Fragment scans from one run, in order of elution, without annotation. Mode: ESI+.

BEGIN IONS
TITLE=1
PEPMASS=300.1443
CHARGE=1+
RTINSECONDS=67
283.1477 999
282.1577 545
168.7946 189
212.2143 127
242.0936 124
256.0096 113
194.1672 100
272.2287 100
200.1086 81
258.1706 71
195.0225 66
226.1848 65
123.0086 61
213.2416 60
171.0100 49
265.1799 41
170.0572 39
139.9653 39
END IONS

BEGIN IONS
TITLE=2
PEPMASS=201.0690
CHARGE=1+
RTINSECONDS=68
182.8924 999
141.0561 417
169.0523 387
171.8560 299
151.0273 250
127.0837 99
111.0236 93
142.0821 91
140.0015 66
147.0298 52
129.0284 50
END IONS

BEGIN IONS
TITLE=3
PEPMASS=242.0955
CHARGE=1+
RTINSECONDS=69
242.0960 999
106.0647 15
201.0692 14
END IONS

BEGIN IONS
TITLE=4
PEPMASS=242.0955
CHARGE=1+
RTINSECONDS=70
224.2332 999
225.1960 512
223.1799 176
206.0626 167
181.0174 163
168.0822 161
214.1301 152
110.9791 135
180.2050 110
170.1480 104
126.0961 94
130.0960 85
156.9641 83
205.1869 79
178.0531 73
183.1713 55
210.0175 47
199.7625 45
END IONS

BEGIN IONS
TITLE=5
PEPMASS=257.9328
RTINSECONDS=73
240.2175 999
241.2031 417
239.2650 170
198.7790 125
216.2514 123
213.0963 109
238.2447 100
170.1894 81
216.9351 70
124.1366 61
200.9922 53
226.2213 47
158.9972 43
123.0878 43
212.2497 35
139.1649 34
88.1236 34
200.1626 27
END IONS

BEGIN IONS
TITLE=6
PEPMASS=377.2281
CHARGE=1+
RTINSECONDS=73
296.8628 999
278.8506 972
260.8630 384
340.8286 280
261.0428 247
128.9532 246
336.1935 240
316.8226 235
256.8939 202
144.0630 192
292.8744 175
160.9206 139
279.9688 135
291.9001 131
326.0675 126
333.1389 124
102.1088 122
230.8336 120
END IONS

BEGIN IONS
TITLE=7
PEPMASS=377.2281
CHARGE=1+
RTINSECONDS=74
359.1428 999
316.8496 634
360.1383 280
350.1143 260
278.9261 229
335.8177 130
195.0832 122
99.1189 101
247.1635 89
309.1156 82
341.4161 66
273.1880 60
302.2184 59
164.9139 57
349.2101 57
332.1954 56
330.0197 54
337.1344 54
END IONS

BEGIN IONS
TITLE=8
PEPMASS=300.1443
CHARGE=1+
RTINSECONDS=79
283.2378 999
282.2226 514
240.0917 175
258.1860 127
168.0763 88
265.0284 87
106.0803 85
254.2682 78
242.9449 59
141.1756 55
164.1807 53
215.9720 49
173.1922 47
110.0840 43
285.7648 42
210.9895 39
153.1124 35
205.1503 34
END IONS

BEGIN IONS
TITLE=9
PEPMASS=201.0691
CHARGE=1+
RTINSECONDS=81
88.1192 999
160.0439 779
184.0115 334
159.0681 272
141.9789 238
97.9832 191
172.1072 181
157.9344 174
181.9843 159
183.0023 157
140.9758 150
169.0491 121
147.0640 107
101.0249 101
97.0313 80
115.0447 51
100.1121 47
END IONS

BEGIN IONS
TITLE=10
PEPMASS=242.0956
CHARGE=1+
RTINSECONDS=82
242.0960 999
106.0647 15
201.0690 14
196.0795 6
214.0886 5
END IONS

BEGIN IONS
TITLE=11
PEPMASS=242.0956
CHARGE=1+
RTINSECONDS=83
224.1305 999
214.1464 442
182.0219 344
205.1716 329
225.1235 315
223.1350 308
82.9553 246
196.1743 220
210.1220 196
192.1446 182
172.9553 181
184.1204 171
196.9633 160
170.1276 140
200.9986 127
142.9388 119
100.1149 108
155.0721 106
END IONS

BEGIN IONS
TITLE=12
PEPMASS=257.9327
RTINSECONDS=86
240.1848 999
241.0688 630
229.1721 258
212.1873 171
170.1618 158
179.0750 84
223.1922 79
142.1618 74
210.1691 69
124.9244 68
214.0792 66
216.1671 64
117.0318 53
216.9055 53
236.1623 45
215.1899 45
123.0490 44
199.1247 37
END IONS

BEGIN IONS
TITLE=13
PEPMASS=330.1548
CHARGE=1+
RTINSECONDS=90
207.0657 999
313.3351 420
272.1519 245
312.3439 223
244.9661 179
270.1693 176
229.2108 150
269.3367 147
271.0492 132
118.1116 116
288.3154 106
253.1039 102
311.2726 101
239.0132 80
119.1044 80
77.0936 77
213.2367 69
238.0423 67
END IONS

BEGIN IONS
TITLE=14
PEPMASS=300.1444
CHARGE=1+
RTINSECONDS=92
283.1800 999
282.0674 628
240.8796 184
256.1346 122
213.1833 112
137.0844 97
172.0489 93
240.2543 90
264.1057 73
207.2260 63
168.0833 56
257.1453 50
267.8709 48
186.1604 47
271.7451 39
101.9883 39
157.0724 39
225.9901 39
END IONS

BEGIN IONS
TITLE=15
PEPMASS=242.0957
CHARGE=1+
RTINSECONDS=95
242.0962 999
106.0648 16
201.0691 12
171.1139 6
END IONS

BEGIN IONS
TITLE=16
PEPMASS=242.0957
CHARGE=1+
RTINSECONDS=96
224.2296 999
182.1438 216
210.2234 152
223.0708 138
169.1653 86
201.0381 75
156.1019 55
84.0451 55
196.0305 54
207.1921 45
158.1196 42
181.2227 42
153.9224 36
197.2529 30
168.1361 29
198.0555 25
170.8876 24
185.1419 23
END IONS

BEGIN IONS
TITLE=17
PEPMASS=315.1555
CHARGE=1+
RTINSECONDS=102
297.0788 999
298.1658 347
256.9563 340
272.9571 338
187.1286 275
255.0873 267
135.0593 244
271.0011 218
270.2920 207
287.0322 193
215.1546 190
188.9627 175
183.1409 169
255.9870 161
278.9728 141
227.1756 124
254.2672 114
257.7899 110
END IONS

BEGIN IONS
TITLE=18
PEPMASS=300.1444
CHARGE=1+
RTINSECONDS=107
283.0682 999
282.1249 719
240.0314 172
88.0676 87
172.0738 72
268.1960 67
212.1062 61
154.1060 58
173.1053 58
259.2466 54
214.2538 54
231.8436 52
98.0339 51
230.0995 49
123.0266 49
170.0193 48
197.1728 47
213.0646 44
END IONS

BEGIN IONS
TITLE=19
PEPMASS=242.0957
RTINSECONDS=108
242.0961 999
106.0646 10
201.0696 7
END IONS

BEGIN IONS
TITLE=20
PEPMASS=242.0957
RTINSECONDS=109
224.2631 999
182.0463 254
183.1422 131
225.1635 113
214.1335 94
223.2772 80
162.9410 63
200.9842 60
138.1846 42
205.2390 42
80.8953 36
188.1717 34
206.7739 33
214.8133 30
114.0548 26
140.0970 26
207.7755 26
136.9353 26
END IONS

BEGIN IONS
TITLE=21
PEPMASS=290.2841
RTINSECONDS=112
273.1981 999
227.1761 366
245.1523 237
248.0809 196
231.1386 98
202.1050 64
185.1388 54
158.2008 44
232.1367 30
229.1623 26
189.0459 24
94.0022 23
219.0599 23
END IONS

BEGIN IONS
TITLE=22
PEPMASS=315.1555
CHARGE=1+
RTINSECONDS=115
297.1637 999
273.1960 381
269.2717 351
256.9422 309
257.9519 289
256.0029 271
279.8446 241
167.0974 228
255.1434 205
186.9645 176
271.1044 165
268.2248 165
114.9871 142
298.3501 125
194.9559 115
210.8306 105
143.1227 103
197.1860 103
END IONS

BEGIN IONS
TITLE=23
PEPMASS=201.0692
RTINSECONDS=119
159.8655 999
183.1267 846
113.9647 673
156.9133 505
173.1790 473
140.9854 463
141.8436 324
184.0306 179
101.0984 122
99.0741 81
112.0532 80
END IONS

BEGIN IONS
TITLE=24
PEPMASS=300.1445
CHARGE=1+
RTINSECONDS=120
283.2151 999
282.2138 497
241.0301 175
226.2607 121
254.1367 110
264.1677 106
186.0470 103
268.1947 92
265.2836 72
256.2645 63
208.2490 59
132.0336 52
205.1076 50
177.0066 41
168.0887 40
213.1421 39
239.2386 36
117.1110 29
END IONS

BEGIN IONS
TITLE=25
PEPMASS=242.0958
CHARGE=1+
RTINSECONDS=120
242.0960 999
106.0648 15
201.0691 14
214.0891 7
171.1131 6
196.0789 5
END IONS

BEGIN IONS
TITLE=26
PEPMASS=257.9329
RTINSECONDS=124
240.2372 999
241.1354 312
239.2856 227
217.0457 80
216.1888 74
150.0438 73
197.9636 72
215.1282 65
202.0550 62
183.0874 61
173.2193 56
212.2679 52
184.2230 51
129.0349 48
176.1903 43
144.1876 42
122.9385 41
168.1332 38
END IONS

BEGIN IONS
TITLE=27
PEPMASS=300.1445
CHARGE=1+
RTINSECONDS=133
283.2916 999
282.1668 678
240.2562 363
264.3098 118
255.1129 116
241.2398 112
284.2283 92
224.2594 88
242.2548 84
258.7489 69
256.1163 68
199.1341 65
193.2007 57
213.0509 50
139.8259 46
268.2240 45
206.9918 38
187.2096 36
END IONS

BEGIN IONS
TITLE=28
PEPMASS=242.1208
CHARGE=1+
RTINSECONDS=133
242.1205 999
106.0647 17
201.0691 14
214.0891 6
171.1120 5
END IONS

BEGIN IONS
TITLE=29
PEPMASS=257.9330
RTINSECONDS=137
240.1524 999
241.1362 492
238.9576 200
214.8873 138
138.1008 122
225.0918 102
216.2287 94
142.1091 70
197.7833 54
154.8717 50
184.2279 50
170.1170 43
169.1991 41
163.1311 38
143.1683 31
187.2192 30
189.1062 28
88.1034 28
END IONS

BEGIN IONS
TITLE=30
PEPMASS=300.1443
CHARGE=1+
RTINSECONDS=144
283.1404 999
282.2589 654
239.0117 218
240.1927 137
281.2804 123
241.1950 120
258.1185 62
264.0999 58
155.9740 55
268.1562 55
237.2370 48
82.0882 45
170.1804 42
203.0877 40
192.9518 39
242.0362 36
230.2449 34
265.1840 31
END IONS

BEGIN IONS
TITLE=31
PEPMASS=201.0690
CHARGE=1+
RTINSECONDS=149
201.0690 999
183.0580 10
142.0350 8
106.0649 6
END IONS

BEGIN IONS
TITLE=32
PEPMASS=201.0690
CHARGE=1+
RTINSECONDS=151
159.9641 999
127.0393 705
183.1410 613
157.0950 373
159.1161 351
141.9302 307
172.0341 225
87.0263 150
141.1211 139
173.1865 113
158.0567 99
182.0590 80
81.0905 78
155.1776 75
83.0461 74
140.1066 67
END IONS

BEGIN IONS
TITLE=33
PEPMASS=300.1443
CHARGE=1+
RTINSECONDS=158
283.2428 999
282.2325 332
239.2026 106
241.1953 69
96.9100 65
272.3142 52
165.8631 46
241.9167 42
186.0890 42
281.2842 41
268.1102 40
208.1674 40
254.2527 39
283.9498 37
168.0472 28
123.9709 28
165.0139 26
265.1856 20
END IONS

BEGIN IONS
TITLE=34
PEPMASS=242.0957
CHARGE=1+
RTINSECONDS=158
242.0959 999
201.0692 12
106.0648 11
171.1128 5
END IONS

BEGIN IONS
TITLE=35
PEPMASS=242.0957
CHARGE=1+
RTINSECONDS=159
224.1109 999
225.1619 548
223.2264 277
182.1099 262
111.1462 187
198.2093 141
155.1782 132
183.0396 131
214.0105 109
201.0056 107
206.8517 101
136.1259 96
206.2373 94
140.1870 89
179.0565 82
154.1660 73
95.0205 63
106.9870 41
END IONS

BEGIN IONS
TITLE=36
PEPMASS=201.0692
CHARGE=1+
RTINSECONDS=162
183.1731 999
142.0572 868
165.1013 777
184.1483 668
141.0185 648
178.1521 475
139.0810 441
97.0193 278
129.0446 215
147.0145 157
END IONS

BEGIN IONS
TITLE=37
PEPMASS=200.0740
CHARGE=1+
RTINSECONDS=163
181.9995 999
183.0899 721
172.0313 527
139.9873 440
168.1850 181
170.1703 155
128.1615 125
124.1080 111
99.0285 81
113.0707 72
158.9889 68
95.1309 36
END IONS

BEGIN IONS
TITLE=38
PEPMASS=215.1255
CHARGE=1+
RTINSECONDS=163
215.1253 999
214.0895 177
215.0847 126
214.2168 18
215.2074 11
215.1688 10
215.0636 7
215.1864 6
215.1577 5
END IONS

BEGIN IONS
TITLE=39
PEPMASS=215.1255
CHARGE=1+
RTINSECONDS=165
197.2499 999
157.0346 365
173.2031 310
155.0482 206
195.7780 181
171.1261 145
158.0281 117
183.2300 95
129.0227 81
147.1067 72
124.9944 60
112.0348 58
122.9464 42
END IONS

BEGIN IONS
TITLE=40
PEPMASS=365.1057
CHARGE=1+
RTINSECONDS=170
203.0064 999
185.0080 886
347.1848 883
305.0217 202
280.3249 124
337.4153 123
121.1302 122
309.1571 109
307.3762 99
123.1235 90
133.0523 76
153.1532 69
190.9782 62
163.1270 51
263.3156 49
117.0081 46
321.2377 46
277.3379 43
END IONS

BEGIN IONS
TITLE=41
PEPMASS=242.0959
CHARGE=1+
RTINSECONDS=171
242.0962 999
201.0693 13
106.0648 13
186.0577 6
214.0901 5
END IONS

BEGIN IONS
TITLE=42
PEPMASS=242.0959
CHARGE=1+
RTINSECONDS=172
224.0804 999
225.1697 360
181.9788 204
206.1745 130
196.1395 105
166.1884 90
182.9704 87
154.2001 84
127.9692 82
210.0667 73
164.1757 60
201.1849 58
199.1542 52
169.8695 46
116.0519 38
180.8706 25
155.1518 23
156.1894 22
END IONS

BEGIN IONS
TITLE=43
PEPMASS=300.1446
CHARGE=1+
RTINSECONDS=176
283.2717 999
282.1373 639
244.2989 104
240.2879 92
254.2308 90
97.1172 90
146.1911 80
212.1511 78
84.0993 67
258.2693 56
196.2429 56
153.1121 53
280.8018 53
114.0849 51
256.7218 50
136.9340 50
242.2783 40
184.0673 36
END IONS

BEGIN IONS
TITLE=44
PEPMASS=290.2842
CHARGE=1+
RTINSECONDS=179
273.0313 999
271.9185 228
227.0003 144
248.1932 133
230.2316 103
231.1084 86
255.0836 71
232.0784 66
169.0793 41
254.2022 37
256.1634 35
263.0921 30
112.9910 28
200.0879 27
262.1716 24
185.1232 24
221.0168 21
END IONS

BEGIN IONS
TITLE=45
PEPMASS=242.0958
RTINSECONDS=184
242.0961 999
106.0647 11
END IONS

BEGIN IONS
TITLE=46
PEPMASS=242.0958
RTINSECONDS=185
224.2665 999
225.2524 250
196.2507 167
182.2180 124
124.0446 91
199.0377 83
206.1986 79
164.1215 76
169.1797 56
160.0187 42
142.0981 40
152.1578 36
180.1853 28
111.0076 28
113.0778 25
165.0809 24
END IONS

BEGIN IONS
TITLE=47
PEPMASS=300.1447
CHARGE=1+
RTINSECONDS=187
283.1376 999
282.2522 924
240.1199 292
258.1548 287
258.8907 109
172.1264 80
210.1283 63
241.0960 60
264.0931 53
228.0303 51
213.0239 46
265.1851 46
229.0157 44
167.2088 40
212.1752 36
203.1928 29
153.0905 29
219.0991 28
END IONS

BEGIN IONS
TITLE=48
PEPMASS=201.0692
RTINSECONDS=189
183.0660 999
160.0314 259
159.1114 178
99.0050 143
173.1135 130
141.1515 124
165.0037 114
181.1476 101
127.0924 94
135.0648 86
114.0075 84
155.1653 56
END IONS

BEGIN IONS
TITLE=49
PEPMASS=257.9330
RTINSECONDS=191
240.2297 999
241.2504 497
239.1698 251
156.1171 172
200.2460 154
197.2032 147
170.9163 118
184.0606 89
215.0390 87
216.9664 74
213.1339 71
170.1675 65
211.2474 59
185.7768 53
199.2453 53
230.1955 51
149.1890 42
144.1041 40
END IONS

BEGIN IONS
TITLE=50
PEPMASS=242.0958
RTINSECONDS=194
242.0961 999
106.0647 8
201.0696 5
171.1138 5
END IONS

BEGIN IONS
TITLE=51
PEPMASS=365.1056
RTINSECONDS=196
347.2338 999
203.0257 613
184.9896 408
305.1639 336
307.2825 306
119.0943 271
346.4121 191
133.0724 180
320.9271 176
348.1696 155
306.2953 138
301.8416 108
126.0739 100
281.3048 98
356.2370 97
231.2611 93
127.0911 89
330.2700 84
END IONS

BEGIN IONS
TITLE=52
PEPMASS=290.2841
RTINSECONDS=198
273.1337 999
227.1643 200
272.0797 158
248.2136 116
169.0775 68
230.1158 44
163.1823 32
204.8833 29
121.0304 29
231.0511 28
123.1010 27
173.9702 23
89.0983 23
102.0988 23
232.2247 23
189.1237 22
185.0864 21
273.7887 21
END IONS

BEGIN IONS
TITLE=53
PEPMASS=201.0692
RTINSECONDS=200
183.0425 999
140.9552 641
158.0331 558
173.0780 352
160.0360 200
184.0357 183
153.0416 154
171.0319 62
END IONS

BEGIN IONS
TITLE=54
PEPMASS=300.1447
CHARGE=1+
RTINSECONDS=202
282.1138 999
283.1845 920
257.9464 156
215.2148 108
240.1250 106
265.1955 96
225.9797 90
255.3035 89
238.7441 76
250.2947 62
211.2155 61
281.1601 53
256.3214 52
254.2257 51
144.1767 49
264.3066 44
272.3040 42
240.7804 40
END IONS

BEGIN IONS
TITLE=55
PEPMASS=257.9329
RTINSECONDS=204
240.1523 999
239.1892 581
241.1700 387
142.1354 328
229.0835 210
211.0573 161
216.0339 149
170.1534 128
215.0833 100
214.1172 98
204.8315 90
197.9180 77
217.0892 61
151.0939 60
143.0281 52
212.1701 50
201.2589 48
89.0692 44
END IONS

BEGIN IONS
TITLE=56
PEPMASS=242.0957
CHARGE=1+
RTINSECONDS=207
242.0960 999
106.0647 18
201.0692 14
171.1111 5
END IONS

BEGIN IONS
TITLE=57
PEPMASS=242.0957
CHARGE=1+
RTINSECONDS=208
224.2719 999
214.2738 234
181.9679 154
158.0968 151
199.9474 103
114.1374 67
172.2074 65
223.2803 58
207.1615 57
125.0344 52
186.0235 51
180.9113 43
81.0630 37
213.1614 37
121.0209 35
159.9940 34
132.1389 31
137.0400 28
END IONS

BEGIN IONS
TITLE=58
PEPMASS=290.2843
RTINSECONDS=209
273.0429 999
272.3167 212
227.1171 183
248.0168 122
230.1358 110
169.0292 72
262.2358 65
255.2167 63
189.0084 59
258.1913 47
185.1749 46
250.0000 46
191.2415 43
219.8281 38
115.0239 36
166.1850 35
171.1405 33
186.0141 32
END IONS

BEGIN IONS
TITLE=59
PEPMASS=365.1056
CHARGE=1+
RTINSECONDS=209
365.1055 999
203.0527 258
185.0419 152
284.8704 20
204.9380 5
END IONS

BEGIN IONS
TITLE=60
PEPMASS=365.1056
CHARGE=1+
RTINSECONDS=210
347.0823 999
184.9602 435
305.0064 292
203.1216 262
277.3279 116
321.0894 107
271.0970 89
125.0526 82
291.2493 80
215.1407 68
319.0685 68
204.1886 65
142.9874 62
133.0696 61
301.8995 61
307.0129 60
322.1190 59
312.0934 54
END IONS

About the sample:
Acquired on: LTQ Velos ETD
Study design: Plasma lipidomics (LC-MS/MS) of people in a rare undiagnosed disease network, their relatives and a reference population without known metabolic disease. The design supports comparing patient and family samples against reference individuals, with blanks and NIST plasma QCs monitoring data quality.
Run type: blank
Method: LC-MS/MS lipidomics positive mode
Study: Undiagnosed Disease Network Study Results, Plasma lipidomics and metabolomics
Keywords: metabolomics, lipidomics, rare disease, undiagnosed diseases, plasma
